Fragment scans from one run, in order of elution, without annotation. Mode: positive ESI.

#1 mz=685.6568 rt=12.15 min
683.434|1.00; 665.464|0.08; 467.343|0.09;
430.912|0.16; 355.075|0.09; 251.172|0.08;
226.947|0.22; 226.077|0.10; 225.074|0.19;
184.070|0.09

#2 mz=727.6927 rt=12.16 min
688.442|0.04; 687.439|0.12; 686.439|0.42;
685.437|1.00; 661.460|0.03

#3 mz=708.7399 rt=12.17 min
665.460|0.14; 664.458|0.43; 663.454|1.00;
608.395|0.10; 607.393|0.16; 552.335|0.13;
551.329|0.33; 496.271|0.26; 495.266|0.75;
439.204|0.13

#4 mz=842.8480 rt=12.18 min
782.554|0.38; 771.525|0.34; 673.477|0.34;
362.931|0.34; 346.167|0.77; 318.175|0.35;
300.155|0.33; 297.092|0.33; 226.952|0.85;
158.966|1.00

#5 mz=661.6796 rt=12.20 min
659.508|0.26; 658.495|0.33; 601.440|0.42;
495.263|0.67; 489.317|0.61; 439.206|0.31;
377.190|0.41; 225.076|1.00; 207.066|0.52;
179.070|0.20

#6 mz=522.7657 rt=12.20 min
521.240|0.69; 520.806|0.75; 520.581|0.91;
516.400|0.70; 508.540|0.75; 488.352|0.67;
456.352|0.67; 301.308|0.73; 271.317|0.81;
270.321|1.00

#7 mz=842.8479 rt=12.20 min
783.573|0.39; 782.544|0.51; 673.464|0.34;
566.884|0.33; 430.909|0.38; 347.165|0.37;
346.165|0.49; 226.948|1.00; 182.189|0.37;
158.964|0.41

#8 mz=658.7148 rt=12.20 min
601.442|0.47; 549.334|0.38; 546.373|0.24;
495.263|0.27; 489.318|0.35; 439.203|0.24;
377.192|0.42; 225.077|1.00; 207.065|0.23;
161.062|0.35

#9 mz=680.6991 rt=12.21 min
665.463|0.19; 664.450|0.51; 663.453|0.89;
608.393|0.10; 607.388|0.18; 551.334|0.33;
496.271|0.33; 495.265|1.00; 440.210|0.12;
439.201|0.36

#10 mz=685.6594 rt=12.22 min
683.429|1.00; 665.458|0.33

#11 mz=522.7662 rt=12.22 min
520.571|1.00; 520.310|0.76; 519.827|0.70;
476.417|0.45; 388.850|0.68; 364.197|0.45;
271.315|0.45; 270.321|0.67; 226.976|0.48;
181.951|0.50

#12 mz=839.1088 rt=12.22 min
771.482|0.09; 702.863|0.14; 566.885|0.12;
430.915|0.19; 362.929|0.08; 227.952|0.11;
226.953|0.46; 175.121|0.10; 174.081|0.14;
173.078|1.00

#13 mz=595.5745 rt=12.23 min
593.492|0.43; 593.369|0.60; 576.166|0.40;
567.393|0.44; 525.293|1.00; 362.926|0.49;
315.101|0.38; 227.132|0.41; 226.951|0.96;
130.156|0.38

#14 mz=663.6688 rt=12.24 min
661.466|1.00; 608.396|0.14; 607.389|0.24;
551.330|0.09; 496.267|0.22; 495.264|0.46;
440.203|0.10; 439.206|0.27; 383.141|0.14;
225.076|0.29

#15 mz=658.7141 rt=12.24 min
656.490|0.35; 607.394|0.32; 546.372|0.69;
495.268|0.92; 439.200|1.00; 383.136|0.34;
377.197|0.32; 225.076|0.81; 207.065|0.31;
179.073|0.35

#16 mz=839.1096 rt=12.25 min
782.555|0.12; 771.488|0.12; 702.863|0.19;
566.887|0.22; 430.917|0.20; 318.182|0.12;
226.952|0.50; 176.143|0.12; 174.080|0.10;
173.079|1.00

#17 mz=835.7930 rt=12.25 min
832.605|0.16; 831.605|0.13; 770.852|0.15;
702.862|0.18; 634.876|0.12; 566.895|0.16;
430.911|0.12; 226.951|0.50; 178.161|0.11;
173.078|1.00

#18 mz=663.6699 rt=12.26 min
661.461|1.00; 660.503|0.09; 607.388|0.20;
551.327|0.10; 495.262|0.23; 489.313|0.10;
440.207|0.11; 439.200|0.24; 225.075|0.29;
207.063|0.12

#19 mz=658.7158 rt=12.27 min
549.340|0.69; 547.373|0.37; 546.369|0.62;
495.258|0.49; 489.314|0.43; 439.200|0.40;
337.200|0.42; 226.078|0.50; 225.075|1.00;
207.065|0.44

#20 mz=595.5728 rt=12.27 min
593.518|0.70; 574.542|0.68; 526.329|0.63;
525.281|1.00; 497.245|0.55; 465.515|0.69;
387.961|0.50; 362.918|0.65; 226.952|0.69;
142.064|0.50

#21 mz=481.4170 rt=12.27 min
479.539|0.25; 479.231|0.40; 451.239|0.23;
441.294|1.00; 397.134|0.24; 331.168|0.21;
274.931|0.24; 265.969|0.20; 188.206|0.23;
156.978|0.21

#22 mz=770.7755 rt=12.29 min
702.869|0.27; 634.876|0.36; 566.884|0.34;
498.892|0.50; 441.262|0.31; 430.915|0.30;
362.926|0.64; 226.951|1.00; 109.077|0.20;
108.079|0.84

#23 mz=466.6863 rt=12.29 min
464.758|0.39; 464.275|0.58; 463.784|0.51;
430.305|0.39; 427.277|0.42; 345.159|0.47;
265.964|1.00; 259.920|0.50; 186.153|0.39;
184.096|0.45

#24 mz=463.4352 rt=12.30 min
433.232|0.56; 429.105|0.56; 417.304|0.60;
415.250|0.65; 393.214|0.69; 293.194|0.58;
275.169|0.58; 262.863|0.56; 226.950|1.00;
158.964|0.92

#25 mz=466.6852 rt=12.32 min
464.786|0.42; 464.301|0.71; 463.773|1.00;
401.940|0.46; 383.200|0.53; 369.050|0.38;
265.960|0.61; 226.951|0.61; 216.919|0.36;
214.251|0.40

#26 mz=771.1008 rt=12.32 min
767.539|0.17; 634.879|0.19; 566.891|0.58;
498.904|0.65; 430.913|0.53; 362.927|0.48;
239.051|0.16; 226.952|1.00; 158.963|0.93;
108.078|0.67

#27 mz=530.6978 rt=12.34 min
528.555|0.65; 527.544|0.66; 513.446|0.45;
482.520|0.54; 359.194|0.57; 283.324|0.63;
282.315|1.00; 254.289|0.68; 226.953|0.95;
158.961|0.45

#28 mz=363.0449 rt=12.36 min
361.235|0.08; 361.143|0.27; 360.360|0.08;
303.158|0.09; 283.244|0.09; 227.962|0.15;
226.952|1.00; 158.964|0.56; 156.946|0.08;
90.975|0.08

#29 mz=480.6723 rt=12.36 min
478.553|0.52; 441.295|0.79; 298.311|0.55;
284.840|0.60; 256.264|0.86; 254.137|0.56;
228.231|1.00; 226.955|0.56; 216.929|0.55;
215.086|0.55

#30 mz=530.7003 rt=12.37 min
529.035|0.66; 527.419|0.46; 363.161|0.49;
345.163|0.55; 282.318|1.00; 268.308|0.46;
227.954|0.49; 226.950|0.85; 210.119|0.44;
158.967|0.47

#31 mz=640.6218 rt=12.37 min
638.625|0.67; 638.405|0.87; 637.524|0.81;
569.327|0.78; 497.382|0.84; 283.110|0.69;
262.125|0.64; 226.953|0.84; 197.976|0.61;
130.159|1.00

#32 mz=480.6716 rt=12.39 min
478.451|0.34; 478.276|0.36; 442.299|0.47;
441.303|1.00; 315.174|0.34; 256.262|0.37;
242.285|0.32; 226.949|0.52; 214.255|0.32;
178.096|0.33

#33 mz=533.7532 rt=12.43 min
531.531|0.75; 531.414|0.56; 531.352|0.49;
530.531|1.00; 471.790|0.59; 463.257|0.52;
265.961|0.60; 254.282|0.64; 226.952|0.91;
158.966|0.56

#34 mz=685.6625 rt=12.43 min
683.432|1.00; 683.336|0.11; 649.891|0.07;
640.627|0.08; 600.807|0.07; 396.397|0.08;
265.148|0.07; 257.079|0.09; 226.950|0.17;
158.966|0.08

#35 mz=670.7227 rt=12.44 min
667.404|0.56; 558.377|0.43; 498.899|0.42;
446.249|0.64; 430.918|0.38; 362.921|0.58;
311.292|0.58; 265.961|0.37; 226.953|1.00;
158.962|0.74

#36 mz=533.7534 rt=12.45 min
531.531|0.48; 530.524|1.00; 518.882|0.21;
518.498|0.38; 336.805|0.24; 333.180|0.29;
282.308|0.38; 254.278|0.23; 226.950|0.69;
158.967|0.31

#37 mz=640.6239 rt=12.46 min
638.680|0.52; 638.385|0.45; 637.412|0.43;
576.458|0.45; 576.421|0.48; 575.437|1.00;
463.305|0.45; 283.270|0.86; 265.972|0.38;
226.944|0.50

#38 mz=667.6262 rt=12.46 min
602.542|0.43; 559.373|0.63; 558.376|0.78;
430.917|0.41; 428.243|0.40; 362.925|1.00;
311.298|0.59; 283.261|0.37; 226.955|0.65;
158.963|0.51

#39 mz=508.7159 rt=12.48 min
476.288|0.70; 370.935|0.58; 285.339|0.59;
285.308|1.00; 284.296|0.60; 256.263|0.83;
228.954|0.60; 226.963|0.95; 159.028|0.65;
145.043|0.64

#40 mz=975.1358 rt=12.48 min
838.836|0.20; 770.839|0.30; 702.864|0.27;
495.564|0.29; 494.563|0.85; 466.534|0.29;
430.916|0.28; 362.929|0.43; 226.951|1.00;
158.965|0.40

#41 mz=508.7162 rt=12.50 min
465.482|0.62; 453.804|0.52; 441.316|0.78;
426.810|0.52; 371.161|0.53; 287.137|0.53;
268.326|0.75; 256.261|1.00; 226.946|0.82;
165.094|0.52

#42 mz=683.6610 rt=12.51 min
680.436|0.52; 613.334|0.75; 579.329|0.60;
441.285|0.52; 430.922|0.72; 362.930|0.85;
295.097|0.57; 284.282|0.52; 158.959|0.79;
150.128|1.00

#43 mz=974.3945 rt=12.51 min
770.849|0.17; 702.863|0.33; 566.881|0.19;
495.568|0.46; 494.566|1.00; 467.535|0.30;
466.535|0.49; 430.916|0.26; 226.952|0.59;
158.968|0.16

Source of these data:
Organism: Cyanobacteria
Mass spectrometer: maXis
Preparation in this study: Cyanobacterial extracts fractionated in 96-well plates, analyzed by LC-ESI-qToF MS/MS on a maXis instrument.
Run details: method: LC-ESI-qToF MS/MS, maXis
Data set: Cyanobacteria
